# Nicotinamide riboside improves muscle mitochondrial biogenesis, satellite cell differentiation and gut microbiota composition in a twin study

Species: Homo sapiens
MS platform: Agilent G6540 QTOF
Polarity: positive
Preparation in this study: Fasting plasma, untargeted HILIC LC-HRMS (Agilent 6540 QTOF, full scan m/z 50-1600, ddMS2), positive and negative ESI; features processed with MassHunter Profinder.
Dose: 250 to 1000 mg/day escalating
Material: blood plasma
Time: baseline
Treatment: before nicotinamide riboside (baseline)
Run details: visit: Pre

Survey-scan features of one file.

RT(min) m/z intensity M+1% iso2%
0.42 604.386 7.7e4 35 -
0.42 1194.821 4.1e4 77 33
0.43 515.415 1.0e6 33 9
0.43 532.441 9.5e5 34 9
0.43 663.456 7.0e5 46 10
0.43 537.396 4.5e4 35 -
0.43 604.461 3.8e4 34 10
0.43 553.370 2.5e4 37 15
0.43 621.312 1.9e4 - -
0.43 531.409 1.7e4 - -
0.43 329.215 1.6e4 - -
0.43 707.493 1.2e4 71 -
0.43 647.459 1.2e4 49 -
0.43 750.408 8.0e3 - -
0.43 499.435 7.6e3 - -
0.43 607.392 7.4e3 - -
0.43 546.454 6.5e3 - -
0.43 801.554 4.4e3 - -
0.43 347.225 2.3e3 - -
0.43 872.770 2.0e3 - -
0.44 431.179 3.1e4 33 -
0.44 429.373 2.5e4 - -
0.44 637.306 1.8e4 - -
0.44 654.333 1.8e4 34 -
0.44 369.352 1.1e4 - -
0.44 552.431 8.7e3 43 19
0.44 566.412 8.7e3 - -
0.44 638.320 7.0e3 - -
0.44 567.417 5.9e3 - -
0.44 445.369 5.4e3 - -
0.44 583.414 5.2e3 - -
0.44 571.450 4.6e3 55 -
0.44 550.416 4.6e3 - -
0.44 474.320 3.8e3 - -
0.45 338.343 4.7e5 24 4
0.45 226.181 2.7e5 15 -
0.45 228.196 2.5e5 13 -
0.45 244.191 1.0e5 16 -
0.45 208.170 4.4e4 - -
0.45 198.185 2.1e4 17 -
0.45 714.370 2.0e4 37 -
0.45 742.401 1.7e4 40 -
0.45 209.154 1.3e4 - -
0.45 399.251 1.3e4 24 -
0.45 254.212 1.2e4 - -
0.45 368.316 1.1e4 - -
0.45 191.143 8.6e3 - -
0.45 256.227 8.2e3 - -
0.45 173.132 7.0e3 - -
0.45 242.175 6.5e3 - -
0.45 728.385 6.4e3 - -
0.45 269.227 6.3e3 - -
0.45 424.282 5.8e3 - -
0.45 211.169 5.3e3 - -
0.45 366.373 5.0e3 - -
0.45 694.328 4.5e3 - -
0.45 193.159 4.2e3 - -
0.45 530.311 3.9e3 - -
0.45 718.400 2.4e3 - -
0.45 630.328 2.1e3 - -
0.45 312.326 2.0e3 - -
0.46 568.297 2.4e6 26 6
0.46 585.272 7.0e5 36 7
0.46 640.318 1.4e5 29 8
0.46 584.263 9.6e4 - -
0.46 577.482 8.6e4 39 -
0.46 816.422 6.9e4 40 11
0.46 392.191 6.4e4 18 -
0.46 281.248 5.8e4 19 -
0.46 575.467 4.6e4 40 -
0.46 299.139 4.6e4 20 -
0.46 622.308 4.1e4 33 19
0.46 595.493 3.5e4 38 28
0.46 579.497 2.9e4 33 -
0.46 299.258 2.9e4 21 -
0.46 279.232 2.7e4 17 -
0.46 336.325 1.7e4 28 -
0.46 593.478 1.7e4 34 -
0.46 177.055 1.6e4 - -
0.46 312.159 1.5e4 20 -
0.46 223.097 1.5e4 - -
0.46 595.307 1.4e4 - -
0.46 561.486 1.4e4 39 -
0.46 557.456 1.4e4 38 -
0.46 436.218 1.3e4 - -
0.46 573.451 1.2e4 - -
0.46 619.492 1.1e4 41 -
0.46 297.243 1.1e4 23 -
0.46 380.336 9.6e3 25 -
0.46 352.321 8.5e3 - -
0.46 464.212 8.3e3 - -
0.46 524.271 8.3e3 - -
0.46 591.462 8.2e3 - -
0.46 617.474 7.3e3 39 -
0.46 354.336 7.1e3 - -
0.46 635.465 7.0e3 - -
0.46 581.240 6.8e3 53 -
0.46 214.180 6.8e3 - -
0.46 386.218 6.2e3 - -
0.46 583.256 6.1e3 - -
0.46 405.372 5.7e3 - -
0.46 633.451 5.4e3 39 -
0.46 450.234 5.4e3 - -
0.46 149.023 5.4e3 - -
0.46 99.044 4.5e3 - -
0.46 519.405 4.4e3 40 -
0.46 277.216 4.3e3 - -
0.46 712.339 4.3e3 - -
0.46 475.298 3.8e3 - -
0.46 435.348 3.8e3 - -
0.46 315.253 3.5e3 - -
0.46 263.238 3.4e3 - -
0.46 334.310 3.3e3 - -
0.46 401.267 3.1e3 - -
0.46 870.432 2.9e3 - -
0.46 342.193 2.9e3 - -
0.46 615.455 2.9e3 51 -
0.46 589.447 2.9e3 - -
0.46 555.439 2.8e3 - -
0.46 896.298 2.7e3 - -
0.46 371.221 2.7e3 - -
0.46 621.513 2.5e3 - -
0.46 363.310 2.4e3 - -
0.46 541.451 2.3e3 - -
0.46 403.356 2.0e3 - -
0.46 547.436 2.0e3 - -
0.46 609.477 2.0e3 - -
0.47 320.171 7.6e4 17 -
0.47 286.144 7.4e4 22 -
0.47 521.420 1.5e4 29 -
0.47 424.363 1.2e4 30 -
0.47 468.389 1.1e4 50 -
0.47 295.227 1.0e4 - -
0.47 300.288 6.8e3 - -
0.47 698.359 6.7e3 30 -
0.47 641.545 6.7e3 47 -
0.47 639.529 6.3e3 - -
0.47 496.275 5.4e3 - -
0.47 523.433 4.3e3 - -
0.47 313.237 4.3e3 - -
0.47 724.223 3.9e3 - -
0.47 417.229 3.4e3 41 -
0.47 315.194 3.2e3 - -
0.47 540.300 3.1e3 - -
0.47 491.372 2.4e3 - -
0.47 637.508 2.3e3 - -
0.47 541.294 2.3e3 - -
0.47 293.210 2.2e3 - -
0.47 503.408 2.1e3 - -
0.48 415.212 1.1e4 - -
0.48 183.078 9.8e3 - -
0.48 512.415 8.4e3 26 -
0.48 432.239 8.3e3 - -
0.48 556.442 5.3e3 - -
0.48 628.354 4.8e3 - -
0.48 716.405 4.8e3 - -
0.48 417.336 3.7e3 - -
0.48 600.467 2.6e3 52 -
0.49 387.194 7.9e4 19 -
0.49 207.159 6.0e4 - -
0.49 471.349 2.1e4 29 -
0.49 431.232 1.5e4 - -
0.49 224.185 1.2e4 23 -
0.49 200.165 1.2e4 - -
0.49 431.315 1.0e4 - -
0.49 109.101 7.8e3 - -
0.49 430.243 7.4e3 - -
0.49 131.106 7.4e3 - -
0.49 73.064 6.2e3 - -
0.49 315.134 4.9e3 - -
0.49 311.221 3.1e3 - -
0.49 848.484 2.6e3 - -
0.50 182.058 2.0e4 - -
0.50 165.031 1.1e4 - -
0.50 406.207 5.8e3 - -
0.50 165.127 2.9e3 - -
0.50 752.372 2.2e3 - -
0.51 514.286 7.3e4 27 -
0.51 249.134 3.3e4 - -
0.51 655.317 1.5e4 37 -
0.51 470.260 4.2e3 - -
0.51 322.186 4.2e3 - -
0.51 536.271 3.7e3 - -
0.51 512.270 3.4e3 41 -
0.51 578.283 2.1e3 - -
0.52 266.161 3.6e4 14 -
0.52 251.185 2.5e3 - -
0.53 153.128 7.0e3 - -
0.53 452.214 4.2e3 - -
0.53 111.117 3.7e3 - -
0.53 135.117 3.6e3 - -
0.53 212.144 2.2e3 - -
0.53 666.336 2.2e3 - -
0.53 469.344 2.0e3 - -
0.53 768.398 2.0e3 - -
0.54 211.144 9.4e3 - -
0.54 396.223 5.8e3 - -
0.54 136.112 5.4e3 - -
0.54 441.315 3.7e3 37 -
0.54 796.398 2.3e3 68 -
